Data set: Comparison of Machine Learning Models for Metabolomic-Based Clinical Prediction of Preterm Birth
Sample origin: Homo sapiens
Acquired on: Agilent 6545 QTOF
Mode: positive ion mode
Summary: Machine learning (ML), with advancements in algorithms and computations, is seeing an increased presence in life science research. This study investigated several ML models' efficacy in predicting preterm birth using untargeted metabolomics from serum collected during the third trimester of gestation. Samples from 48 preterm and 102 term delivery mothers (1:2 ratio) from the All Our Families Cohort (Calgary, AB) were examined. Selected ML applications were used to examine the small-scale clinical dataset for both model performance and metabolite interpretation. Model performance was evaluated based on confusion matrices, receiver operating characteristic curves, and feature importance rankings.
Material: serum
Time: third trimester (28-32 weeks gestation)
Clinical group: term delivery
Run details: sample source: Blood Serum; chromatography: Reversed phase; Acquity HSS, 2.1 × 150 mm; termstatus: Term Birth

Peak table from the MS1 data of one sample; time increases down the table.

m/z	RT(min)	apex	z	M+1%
318.079	1.25	7.9e2	-	-
196.096	1.25	7.5e2	-	-
100.075	1.25	7.4e2	-	-
216.122	1.25	7.3e2	-	-
129.102	1.25	7.2e2	-	-
307.185	1.25	6.3e2	-	-
259.128	1.25	6.1e2	-	-
234.169	1.25	6.0e2	-	-
225.159	1.25	5.3e2	-	-
188.093	1.25	4.9e2	-	-
205.067	1.25	4.5e2	-	-
89.070	1.25	4.5e2	-	-
145.021	1.25	4.3e2	-	-
261.144	1.25	4.0e2	-	-
224.089	1.25	4.0e2	-	-
126.066	1.25	4.0e2	-	-
211.068	1.25	3.9e2	-	-
232.190	1.25	3.8e2	-	-
143.117	1.25	2.2e3	-	-
213.123	1.25	1.9e3	-	-
215.175	1.25	1.7e3	-	-
198.112	1.25	1.5e3	-	-
200.164	1.25	1.3e3	-	-
113.034	1.25	1.3e3	-	-
217.067	1.25	1.3e3	-	-
124.076	1.25	1.2e3	-	-
153.065	1.25	1.2e3	-	-
159.063	1.25	9.3e2	-	-
246.206	1.25	8.2e2	-	-
125.071	1.25	8.2e2	-	-
172.040	1.25	8.0e2	-	-
149.080	1.25	7.4e2	-	-
388.229	1.25	7.2e2	-	-
224.127	1.25	6.5e2	-	-
204.124	1.25	6.5e2	-	-
244.123	1.25	5.9e2	-	-
230.139	1.25	5.8e2	-	-
305.119	1.25	5.6e2	-	-
188.006	1.25	5.5e2	-	-
405.025	1.25	5.4e2	-	-
185.165	1.25	5.4e2	-	-
245.149	1.25	4.8e2	-	-
152.107	1.25	4.8e2	-	-
233.113	1.25	4.8e2	-	-
116.106	1.25	4.2e2	-	-
234.132	1.25	4.2e2	-	-
268.960	1.25	4.0e2	-	-
365.300	1.25	3.9e2	-	-
259.090	1.25	3.8e2	-	-
278.156	1.25	3.7e2	-	-
241.154	1.26	2.4e3	1	13
316.135	1.26	2.0e3	1	15
236.999	1.26	1.5e3	-	-
160.107	1.26	1.4e3	-	-
217.101	1.26	1.2e3	-	-
269.185	1.26	1.1e3	-	-
214.068	1.26	9.1e2	-	-
233.099	1.26	7.9e2	-	-
200.127	1.26	6.1e2	-	-
213.036	1.26	6.1e2	-	-
210.111	1.26	5.1e2	-	-
224.063	1.26	5.0e2	-	-
258.132	1.26	5.0e2	-	-
212.128	1.26	4.9e2	-	-
242.101	1.26	4.8e2	-	-
297.013	1.26	4.7e2	-	-
311.131	1.26	4.6e2	-	-
229.974	1.26	4.1e2	-	-
166.107	1.26	3.8e2	-	-
214.002	1.26	3.7e2	-	-
140.040	1.26	9.6e2	-	-
233.982	1.26	7.4e2	-	-
209.089	1.26	7.0e2	-	-
226.068	1.26	6.4e2	-	-
116.527	1.26	5.6e2	-	-
205.029	1.26	4.8e2	-	-
217.160	1.26	4.6e2	-	-
365.141	1.26	4.5e2	-	-
200.091	1.26	4.5e2	-	-
174.992	1.27	2.4e3	-	-
312.110	1.27	1.7e3	-	-
240.084	1.27	7.7e2	-	-
130.526	1.27	6.4e2	-	-
103.994	1.27	5.7e2	-	-
233.032	1.27	5.4e2	-	-
323.028	1.27	5.3e2	-	-
111.020	1.27	5.3e2	-	-
334.092	1.27	5.0e2	-	-
295.066	1.27	4.9e2	-	-
232.087	1.27	4.3e2	-	-
227.011	1.27	4.2e2	-	-
320.157	1.27	1.3e3	-	-
150.018	1.27	1.3e3	-	-
184.057	1.27	1.0e3	-	-
273.094	1.27	4.3e2	-	-
282.118	1.27	4.1e2	-	-
154.047	1.29	2.3e3	-	-
289.150	1.29	2.1e3	1	15
240.999	1.29	8.0e2	-	-
170.012	1.29	1.4e3	-	-
